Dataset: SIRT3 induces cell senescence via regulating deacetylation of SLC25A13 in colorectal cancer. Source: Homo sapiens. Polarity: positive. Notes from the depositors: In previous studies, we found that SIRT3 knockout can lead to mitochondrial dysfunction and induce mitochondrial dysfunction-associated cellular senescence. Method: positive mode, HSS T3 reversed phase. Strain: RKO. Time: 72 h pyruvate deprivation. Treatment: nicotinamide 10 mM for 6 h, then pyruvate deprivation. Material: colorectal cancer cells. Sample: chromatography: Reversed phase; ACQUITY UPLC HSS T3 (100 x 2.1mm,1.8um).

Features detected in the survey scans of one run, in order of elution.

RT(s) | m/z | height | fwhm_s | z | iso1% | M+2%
95 | 285.916 | 6.9e5 | 13 | - | - | -
95 | 238.861 | 5.6e5 | 10 | - | - | -
95 | 207.971 | 5.5e5 | 12 | - | - | -
95 | 148.003 | 5.4e5 | 14 | - | - | -
95 | 175.057 | 4.9e5 | 18 | - | - | -
95 | 374.034 | 4.3e5 | 8 | - | - | -
95 | 589.751 | 3.7e5 | 10 | - | - | -
95 | 274.838 | 3.6e5 | 11 | - | - | -
95 | 207.013 | 2.8e5 | 11 | - | - | -
95 | 287.937 | 2.7e5 | 6 | - | - | -
95 | 336.838 | 2.4e5 | 8 | - | - | -
95 | 106.050 | 1.9e6 | 19 | - | - | -
95 | 330.071 | 1.8e6 | 18 | - | - | -
95 | 164.008 | 1.1e6 | 17 | - | - | -
95 | 155.042 | 9.2e5 | 15 | - | - | -
95 | 169.985 | 6.4e5 | 14 | - | - | -
95 | 200.906 | 6.3e5 | 13 | - | - | -
95 | 342.846 | 5.7e5 | 14 | - | - | -
95 | 284.887 | 4.5e5 | 17 | - | - | -
95 | 104.963 | 4.4e5 | 16 | - | - | -
95 | 132.958 | 3.5e5 | 8 | - | - | -
95 | 305.947 | 3.4e5 | 13 | - | - | -
95 | 217.046 | 2.8e5 | 11 | - | - | -
95 | 158.953 | 2.8e5 | 9 | - | - | -
95 | 105.003 | 2.7e5 | 14 | - | - | -
95 | 91.059 | 2.5e5 | 8 | - | - | -
96 | 163.976 | 1.1e6 | 10 | - | - | -
96 | 398.824 | 5.4e5 | 15 | - | - | -
96 | 329.922 | 3.8e5 | 11 | - | - | -
96 | 322.861 | 2.4e5 | 8 | - | - | -
97 | 169.058 | 3.3e6 | 18 | 1 | 6 | -
97 | 134.044 | 1.6e6 | 22 | - | - | -
97 | 181.986 | 5.4e5 | 9 | - | - | -
97 | 238.044 | 4.6e5 | 18 | - | - | -
97 | 190.987 | 4.4e5 | 23 | - | - | -
97 | 151.047 | 4.3e5 | 11 | - | - | -
97 | 370.829 | 3.8e5 | 6 | - | - | -
97 | 150.968 | 2.9e5 | 4 | - | - | -
97 | 391.922 | 2.7e5 | 7 | - | - | -
97 | 229.926 | 2.6e5 | 17 | - | - | -
97 | 260.026 | 2.6e5 | 12 | - | - | -
98 | 172.976 | 2.3e6 | 23 | - | - | -
98 | 191.039 | 2.2e6 | 17 | - | - | -
98 | 133.060 | 8.4e5 | 24 | - | - | -
98 | 333.963 | 7.8e5 | 13 | - | - | -
98 | 335.010 | 2.4e5 | 7 | - | - | -
99 | 178.008 | 5.8e5 | 17 | - | - | -
99 | 315.079 | 4.4e5 | 10 | - | - | -
99 | 283.987 | 3.4e5 | 14 | - | - | -
100 | 216.062 | 6.2e5 | 20 | - | - | -
100 | 360.045 | 4.5e5 | 9 | - | - | -
100 | 346.853 | 3.5e5 | 12 | - | - | -
100 | 374.040 | 3.1e5 | 14 | - | - | -
100 | 453.921 | 2.5e5 | 9 | - | - | -
101 | 290.000 | 8.4e5 | 13 | - | - | -
101 | 338.063 | 4.4e5 | 17 | - | - | -
101 | 278.879 | 3.8e5 | 13 | - | - | -
101 | 139.086 | 3.7e5 | 35 | - | - | -
101 | 402.976 | 3.1e5 | 11 | - | - | -
101 | 150.064 | 2.4e5 | 9 | - | - | -
101 | 163.115 | 2.4e5 | 17 | - | - | -
101 | 240.924 | 6.6e5 | 13 | - | - | -
101 | 370.353 | 3.5e5 | 31 | - | - | -
101 | 409.958 | 2.8e5 | 9 | - | - | -
101 | 404.845 | 2.5e5 | 9 | - | - | -
102 | 382.864 | 7.2e5 | 11 | - | - | -
102 | 263.145 | 5.1e5 | 11 | - | - | -
102 | 190.971 | 3.5e5 | 10 | - | - | -
102 | 196.960 | 2.9e5 | 14 | - | - | -
102 | 309.136 | 2.5e5 | 5 | - | - | -
102 | 357.054 | 2.4e5 | 14 | - | - | -
103 | 167.971 | 5.5e5 | 26 | - | - | -
103 | 412.803 | 5.2e5 | 14 | - | - | -
103 | 119.085 | 5.0e5 | 18 | - | - | -
103 | 100.988 | 3.7e5 | 17 | - | - | -
103 | 81.045 | 2.5e5 | 13 | - | - | -
104 | 243.025 | 5.4e5 | 23 | - | - | -
104 | 173.020 | 5.0e5 | 12 | - | - | -
104 | 335.072 | 2.9e5 | 9 | - | - | -
104 | 279.117 | 2.4e5 | 14 | - | - | -
105 | 575.735 | 6.0e5 | 19 | - | - | -
106 | 140.033 | 2.7e5 | 33 | - | - | -
107 | 113.023 | 9.0e5 | 23 | - | - | -
107 | 99.055 | 5.5e5 | 238 | - | - | -
107 | 261.036 | 4.5e5 | 22 | - | - | -
107 | 384.809 | 4.1e5 | 14 | - | - | -
107 | 355.853 | 2.9e5 | 17 | - | - | -
107 | 185.153 | 2.4e5 | 11 | - | - | -
107 | 113.071 | 2.4e5 | 24 | - | - | -
108 | 213.940 | 4.1e5 | 22 | - | - | -
108 | 297.081 | 2.8e5 | 26 | - | - | -
108 | 182.080 | 2.6e5 | 14 | - | - | -
109 | 151.940 | 5.8e5 | 17 | - | - | -
109 | 283.125 | 4.6e5 | 14 | - | - | -
109 | 511.720 | 4.4e5 | 21 | - | - | -
109 | 254.974 | 3.5e5 | 15 | - | - | -
109 | 448.848 | 2.9e5 | 4 | - | - | -
109 | 149.960 | 1.1e6 | 29 | - | - | -
109 | 233.944 | 9.0e5 | 5 | - | - | -
109 | 310.112 | 7.8e5 | 29 | - | - | -
109 | 332.837 | 4.7e5 | 18 | - | - | -
109 | 205.950 | 4.2e5 | 5 | - | - | -
109 | 233.921 | 3.8e5 | 16 | - | - | -
109 | 222.096 | 3.7e5 | 25 | - | - | -
109 | 128.921 | 3.4e5 | 16 | - | - | -
109 | 132.958 | 3.1e5 | 21 | - | - | -
109 | 225.015 | 2.7e5 | 24 | - | - | -
109 | 205.926 | 2.5e5 | 11 | - | - | -
110 | 324.057 | 3.1e6 | 6 | 1 | 11 | -
110 | 306.128 | 1.4e6 | 7 | - | - | -
110 | 131.929 | 8.7e5 | 17 | - | - | -
110 | 172.955 | 5.7e5 | 16 | - | - | -
110 | 151.937 | 5.6e5 | 15 | - | - | -
110 | 215.911 | 4.7e5 | 15 | - | - | -
110 | 174.956 | 4.7e5 | 20 | - | - | -
110 | 191.971 | 3.6e5 | 20 | - | - | -
110 | 144.937 | 3.5e5 | 16 | - | - | -
110 | 208.953 | 3.2e5 | 17 | - | - | -
110 | 206.890 | 3.2e5 | 16 | - | - | -
110 | 229.906 | 3.0e5 | 14 | - | - | -
110 | 133.926 | 2.5e5 | 12 | - | - | -
110 | 280.101 | 2.5e5 | 12 | - | - | -
110 | 90.903 | 2.4e5 | 10 | - | - | -
111 | 335.062 | 2.4e6 | 6 | 1 | 14 | -
111 | 346.039 | 9.2e5 | 7 | - | - | -
111 | 186.955 | 6.8e5 | 16 | - | - | -
111 | 238.926 | 3.6e5 | 15 | - | - | -
111 | 360.832 | 3.5e5 | 12 | - | - | -
111 | 241.078 | 3.2e5 | 9 | - | - | -
111 | 328.110 | 3.1e5 | 11 | - | - | -
111 | 294.882 | 2.9e5 | 19 | - | - | -
111 | 175.041 | 2.8e5 | 14 | - | - | -
111 | 331.282 | 2.4e5 | 22 | - | - | -
111 | 378.113 | 2.4e5 | 9 | - | - | -
112 | 219.096 | 1.0e6 | 8 | - | - | -
112 | 113.059 | 8.5e5 | 26 | - | - | -
112 | 132.082 | 3.2e5 | 13 | - | - | -
112 | 198.924 | 3.1e5 | 13 | - | - | -
112 | 143.926 | 3.0e5 | 15 | - | - | -
113 | 118.081 | 4.5e5 | 7 | - | - | -
113 | 271.089 | 4.5e5 | 10 | - | - | -
113 | 267.118 | 2.7e5 | 8 | - | - | -
113 | 362.983 | 2.7e5 | 21 | - | - | -
113 | 303.882 | 2.4e5 | 15 | - | - | -
114 | 249.107 | 4.0e6 | 6 | 1 | 11 | -
114 | 223.987 | 6.0e5 | 20 | - | - | -
114 | 193.929 | 4.2e5 | 17 | - | - | -
114 | 211.940 | 3.3e5 | 17 | - | - | -
114 | 140.961 | 3.2e5 | 20 | - | - | -
114 | 280.866 | 3.1e5 | 17 | - | - | -
114 | 190.943 | 2.6e5 | 12 | - | - | -
114 | 269.134 | 2.4e5 | 5 | - | - | -
115 | 188.924 | 3.3e5 | 16 | - | - | -
115 | 139.987 | 3.3e5 | 24 | - | - | -
115 | 133.930 | 3.1e5 | 14 | - | - | -
115 | 140.995 | 2.7e5 | 37 | - | - | -
115 | 216.935 | 2.6e5 | 10 | - | - | -
115 | 196.002 | 2.4e5 | 17 | - | - | -
115 | 136.953 | 1.8e6 | 21 | - | - | -
115 | 108.914 | 7.6e5 | 15 | - | - | -
115 | 163.964 | 4.5e5 | 25 | - | - | -
115 | 276.117 | 4.0e5 | 6 | - | - | -
115 | 155.974 | 2.9e5 | 20 | - | - | -
115 | 220.953 | 2.6e5 | 7 | - | - | -
115 | 404.858 | 2.6e5 | 7 | - | - | -
115 | 188.091 | 2.4e5 | 20 | - | - | -
116 | 141.958 | 3.4e6 | 16 | - | - | -
116 | 159.968 | 2.6e6 | 15 | - | - | -
116 | 149.940 | 1.5e6 | 16 | - | - | -
116 | 182.984 | 1.4e6 | 14 | - | - | -
116 | 255.096 | 1.1e6 | 6 | - | - | -
116 | 146.961 | 1.1e6 | 27 | - | - | -
116 | 126.924 | 1.0e6 | 17 | - | - | -
116 | 245.112 | 4.3e5 | 7 | - | - | -
116 | 140.951 | 4.3e5 | 24 | - | - | -
116 | 119.951 | 3.8e5 | 29 | - | - | -
116 | 162.948 | 3.4e5 | 17 | - | - | -
116 | 158.972 | 3.1e5 | 10 | - | - | -
116 | 166.942 | 3.1e5 | 16 | - | - | -
117 | 107.049 | 1.3e6 | 82 | - | - | -
117 | 155.106 | 5.6e5 | 385 | - | - | -
117 | 117.945 | 3.9e5 | 21 | - | - | -
117 | 110.911 | 3.0e5 | 11 | - | - | -
117 | 164.033 | 2.5e5 | 24 | - | - | -
118 | 188.034 | 9.3e5 | 14 | - | - | -
118 | 221.981 | 5.1e5 | 21 | - | - | -
118 | 287.931 | 4.1e5 | 16 | - | - | -
118 | 192.978 | 3.8e5 | 15 | - | - | -
118 | 291.939 | 3.4e5 | 13 | - | - | -
118 | 277.903 | 2.7e5 | 8 | - | - | -
118 | 329.941 | 2.7e5 | 14 | - | - | -
118 | 150.968 | 2.6e5 | 16 | - | - | -
118 | 182.080 | 2.4e5 | 8 | - | - | -
119 | 162.075 | 2.8e6 | 7 | - | - | -
119 | 101.003 | 2.1e6 | 6 | - | - | -
119 | 135.002 | 8.3e5 | 16 | - | - | -
119 | 167.056 | 7.0e5 | 29 | - | - | -
119 | 194.047 | 5.4e5 | 6 | - | - | -
119 | 197.937 | 4.0e5 | 16 | - | - | -
119 | 280.101 | 2.7e5 | 5 | - | - | -
119 | 214.050 | 2.5e5 | 13 | - | - | -
119 | 132.966 | 2.4e5 | 18 | - | - | -
120 | 101.023 | 9.9e5 | 62 | - | - | -
120 | 128.042 | 8.7e5 | 277 | - | - | -
120 | 259.937 | 4.4e5 | 15 | - | - | -
120 | 135.956 | 4.1e5 | 23 | - | - | -
120 | 166.050 | 3.7e5 | 18 | - | - | -
120 | 164.947 | 3.6e5 | 20 | - | - | -
120 | 652.048 | 2.7e5 | 14 | - | - | -
120 | 193.919 | 2.6e5 | 15 | - | - | -
120 | 167.106 | 2.4e5 | 15 | - | - | -
120 | 104.963 | 2.4e5 | 10 | - | - | -
120 | 121.966 | 2.4e5 | 20 | - | - | -
121 | 191.048 | 8.9e5 | 7 | - | - | -
121 | 331.957 | 8.8e5 | 16 | - | - | -
121 | 162.968 | 4.0e5 | 12 | - | - | -
121 | 142.966 | 2.9e5 | 16 | - | - | -
121 | 145.954 | 2.8e5 | 20 | - | - | -
121 | 211.953 | 2.7e5 | 11 | - | - | -
121 | 208.973 | 2.7e5 | 10 | - | - | -
121 | 198.945 | 2.5e5 | 4 | - | - | -
122 | 141.065 | 1.4e6 | 6 | - | - | -
122 | 173.091 | 4.6e5 | 17 | - | - | -
122 | 338.908 | 3.6e5 | 13 | - | - | -
122 | 239.148 | 3.0e5 | 33 | - | - | -
122 | 292.101 | 3.0e5 | 21 | - | - | -
122 | 166.086 | 2.7e5 | 24 | - | - | -
122 | 157.060 | 2.7e5 | 9 | - | - | -
122 | 150.077 | 2.3e6 | 5 | - | - | -
122 | 277.102 | 2.0e6 | 4 | - | - | -
122 | 160.132 | 1.7e6 | 7 | - | - | -
122 | 217.067 | 1.6e6 | 7 | - | - | -
122 | 189.966 | 4.1e5 | 11 | - | - | -
122 | 148.096 | 4.0e5 | 16 | - | - | -
122 | 205.970 | 3.9e5 | 17 | - | - | -
122 | 212.112 | 3.3e5 | 4 | - | - | -
122 | 247.997 | 3.2e5 | 13 | - | - | -
122 | 189.980 | 3.0e5 | 16 | - | - | -
122 | 153.065 | 3.0e5 | 33 | - | - | -
122 | 161.044 | 2.8e5 | 25 | - | - | -
123 | 123.044 | 1.0e6 | 67 | - | - | -
123 | 97.040 | 6.1e5 | 128 | - | - | -
123 | 269.957 | 6.0e5 | 15 | - | - | -
123 | 167.092 | 5.1e5 | 5 | - | - | -
124 | 129.054 | 1.3e6 | 53 | - | - | -
124 | 189.955 | 1.2e6 | 18 | - | - | -
124 | 235.960 | 4.0e5 | 18 | - | - | -
124 | 120.980 | 3.8e5 | 13 | - | - | -
124 | 205.081 | 2.6e5 | 25 | - | - | -
124 | 238.985 | 2.6e5 | 6 | - | - | -
124 | 189.111 | 2.5e5 | 27 | - | - | -
125 | 103.039 | 3.0e6 | 87 | - | - | -
125 | 86.060 | 2.9e6 | 58 | - | - | -
125 | 126.055 | 1.9e6 | 30 | - | - | -
125 | 114.055 | 1.5e6 | 287 | - | - | -
125 | 190.963 | 1.3e6 | 14 | - | - | -
125 | 140.070 | 6.8e5 | 39 | - | - | -
125 | 233.989 | 6.4e5 | 14 | - | - | -
125 | 235.985 | 4.6e5 | 12 | - | - | -
125 | 103.956 | 3.5e5 | 21 | - | - | -
125 | 116.963 | 3.4e5 | 14 | - | - | -
125 | 177.024 | 3.3e5 | 15 | - | - | -
125 | 294.038 | 2.9e5 | 7 | - | - | -
126 | 110.060 | 2.0e6 | 391 | - | - | -
126 | 161.960 | 1.6e6 | 17 | - | - | -
126 | 192.963 | 1.2e6 | 11 | - | - | -
126 | 250.012 | 9.5e5 | 17 | - | - | -
126 | 113.059 | 8.8e5 | 17 | - | - | -
126 | 187.984 | 7.9e5 | 14 | - | - | -
126 | 210.974 | 7.7e5 | 9 | - | - | -
126 | 146.092 | 7.7e5 | 4 | - | - | -
126 | 203.971 | 7.6e5 | 14 | - | - | -
126 | 88.039 | 7.0e5 | 143 | - | - | -
126 | 235.997 | 6.8e5 | 17 | - | - | -
126 | 160.060 | 6.5e5 | 6 | - | - | -
126 | 223.033 | 6.1e5 | 9 | - | - | -
126 | 142.049 | 6.0e5 | 83 | - | - | -
126 | 324.012 | 5.5e5 | 8 | - | - | -
126 | 194.959 | 4.9e5 | 10 | - | - | -
126 | 167.117 | 3.5e5 | 3 | - | - | -
126 | 101.035 | 3.5e5 | 36 | - | - | -
126 | 133.974 | 2.6e5 | 14 | - | - | -
126 | 186.112 | 2.4e5 | 29 | - | - | -
127 | 251.991 | 3.7e6 | 12 | - | - | -
127 | 279.986 | 2.8e6 | 12 | 1 | 12 | -
127 | 88.076 | 2.1e6 | 57 | - | - | -
127 | 125.961 | 2.0e6 | 21 | - | - | -
127 | 179.971 | 2.0e6 | 14 | - | - | -
127 | 287.109 | 1.9e6 | 4 | - | - | -
127 | 100.039 | 1.5e6 | 67 | - | - | -
127 | 201.051 | 1.1e6 | 9 | - | - | -
127 | 115.964 | 1.0e6 | 18 | - | - | -
127 | 174.991 | 9.2e5 | 13 | - | - | -
127 | 193.001 | 7.9e5 | 13 | - | - | -
127 | 236.989 | 7.3e5 | 9 | - | - | -
127 | 164.091 | 6.7e5 | 4 | - | - | -
127 | 137.059 | 5.8e5 | 72 | - | - | -
127 | 226.987 | 5.0e5 | 17 | - | - | -
127 | 139.122 | 4.0e5 | 45 | - | - | -
127 | 126.091 | 3.3e5 | 38 | - | - | -
127 | 231.966 | 3.3e5 | 15 | - | - | -
127 | 751.027 | 3.2e5 | 9 | - | - | -
127 | 197.114 | 3.0e5 | 7 | - | - | -
127 | 265.251 | 2.5e5 | 16 | - | - | -
127 | 299.256 | 2.5e5 | 23 | - | - | -
128 | 189.122 | 2.5e6 | 6 | - | - | -
128 | 151.976 | 2.1e6 | 13 | - | - | -
128 | 152.061 | 1.2e6 | 8 | - | - | -
128 | 186.086 | 8.1e5 | 5 | - | - | -
128 | 152.070 | 5.1e5 | 46 | - | - | -
128 | 341.002 | 4.7e5 | 10 | - | - | -
128 | 113.030 | 4.6e5 | 10 | - | - | -
128 | 144.958 | 3.7e5 | 13 | - | - | -
128 | 88.953 | 3.7e5 | 9 | - | - | -
128 | 291.953 | 3.6e5 | 22 | - | - | -
128 | 173.080 | 2.9e5 | 16 | - | - | -
128 | 139.530 | 2.8e5 | 6 | - | - | -
128 | 293.000 | 2.5e5 | 7 | - | - | -
128 | 275.007 | 1.3e6 | 7 | - | - | -
128 | 133.965 | 1.1e6 | 13 | - | - | -
128 | 231.985 | 9.5e5 | 11 | - | - | -
128 | 277.970 | 5.4e5 | 15 | - | - | -
128 | 139.111 | 4.8e5 | 104 | - | - | -
128 | 353.952 | 4.7e5 | 10 | - | - | -
128 | 448.884 | 4.5e5 | 16 | - | - | -
128 | 341.060 | 4.0e5 | 5 | - | - | -
128 | 388.107 | 3.4e5 | 22 | - | - | -
128 | 155.028 | 3.0e5 | 9 | - | - | -
129 | 346.007 | 2.8e6 | 7 | 1 | 10 | -
129 | 87.081 | 2.4e6 | 63 | - | - | -
129 | 205.986 | 2.3e6 | 12 | - | - | -
129 | 230.981 | 1.8e6 | 20 | - | - | -
129 | 627.183 | 1.7e6 | 6 | 1 | 24 | -
129 | 138.054 | 1.1e6 | 6 | - | - | -
129 | 110.035 | 8.4e5 | 9 | - | - | -
129 | 283.125 | 5.9e5 | 9 | - | - | -
129 | 217.961 | 5.9e5 | 14 | - | - | -
129 | 202.987 | 5.6e5 | 8 | - | - | -
129 | 267.119 | 5.1e5 | 10 | - | - | -
129 | 230.112 | 4.7e5 | 13 | - | - | -
129 | 114.031 | 4.7e5 | 8 | - | - | -
129 | 396.913 | 3.9e5 | 13 | - | - | -
129 | 117.959 | 3.5e5 | 17 | - | - | -
129 | 759.133 | 2.5e5 | 4 | - | - | -
130 | 153.040 | 2.8e6 | 9 | - | - | -
130 | 135.030 | 1.5e6 | 9 | - | - | -
130 | 317.101 | 8.2e5 | 9 | - | - | -
130 | 140.070 | 7.5e5 | 30 | - | - | -
130 | 128.045 | 6.9e5 | 15 | - | - | -
130 | 168.048 | 5.9e5 | 28 | - | - | -
130 | 304.101 | 4.0e5 | 4 | - | - | -
130 | 330.975 | 3.8e5 | 6 | - | - | -
130 | 298.124 | 2.9e5 | 6 | - | - | -
130 | 459.138 | 2.8e5 | 5 | - | - | -
131 | 395.140 | 4.0e6 | 8 | 1 | 13 | -
131 | 301.981 | 2.1e6 | 13 | - | - | -
131 | 476.090 | 1.8e6 | 8 | 1 | 19 | -
131 | 149.026 | 1.0e6 | 29 | - | - | -
131 | 141.054 | 4.4e5 | 74 | - | - | -
131 | 498.071 | 4.1e5 | 5 | - | - | -
131 | 308.062 | 3.2e5 | 6 | - | - | -
132 | 244.091 | 4.0e6 | 9 | 1 | 12 | -
132 | 150.051 | 9.3e5 | 9 | - | - | -
132 | 467.984 | 8.6e5 | 16 | - | - | -
132 | 326.090 | 6.7e5 | 9 | - | - | -
132 | 287.220 | 2.7e5 | 20 | - | - | -
133 | 301.106 | 3.9e6 | 9 | 1 | 8 | -
133 | 129.054 | 1.4e6 | 37 | - | - | -
133 | 151.055 | 5.6e5 | 12 | - | - | -
133 | 757.135 | 4.0e5 | 4 | - | - | -
133 | 199.950 | 2.9e5 | 10 | - | - | -
133 | 83.061 | 2.5e5 | 22 | - | - | -
134 | 85.029 | 3.5e6 | 90 | - | - | -
134 | 172.039 | 1.3e6 | 20 | - | - | -
134 | 392.128 | 3.3e5 | 8 | - | - | -
134 | 153.065 | 3.1e5 | 16 | - | - | -
134 | 164.033 | 2.6e5 | 22 | - | - | -
134 | 105.037 | 2.5e5 | 4 | - | - | -
134 | 101.096 | 4.1e6 | 67 | - | - | -
134 | 87.026 | 1.4e6 | 11 | - | - | -
134 | 247.971 | 5.2e5 | 7 | - | - | -
134 | 206.065 | 3.9e5 | 17 | - | - | -
134 | 134.031 | 3.3e5 | 7 | - | - | -
134 | 105.001 | 2.7e5 | 21 | - | - | -
134 | 227.990 | 2.5e5 | 4 | - | - | -
135 | 474.092 | 2.1e6 | 7 | 1 | 16 | -
135 | 229.961 | 1.5e6 | 8 | - | - | -
135 | 96.008 | 1.1e6 | 15 | - | - | -
135 | 215.015 | 6.5e5 | 9 | - | - | -
135 | 257.956 | 6.5e5 | 7 | - | - | -
135 | 212.958 | 5.1e5 | 8 | - | - | -
135 | 150.066 | 4.8e5 | 8 | - | - | -
135 | 373.103 | 4.8e5 | 29 | - | - | -
135 | 323.977 | 4.1e5 | 6 | - | - | -
135 | 219.977 | 3.8e5 | 10 | - | - | -
135 | 368.003 | 3.7e5 | 8 | - | - | -
135 | 96.841 | 3.7e5 | 8 | - | - | -
135 | 150.117 | 2.7e5 | 10 | - | - | -
135 | 313.948 | 2.6e5 | 3 | - | - | -
135 | 155.974 | 2.5e5 | 24 | - | - | -
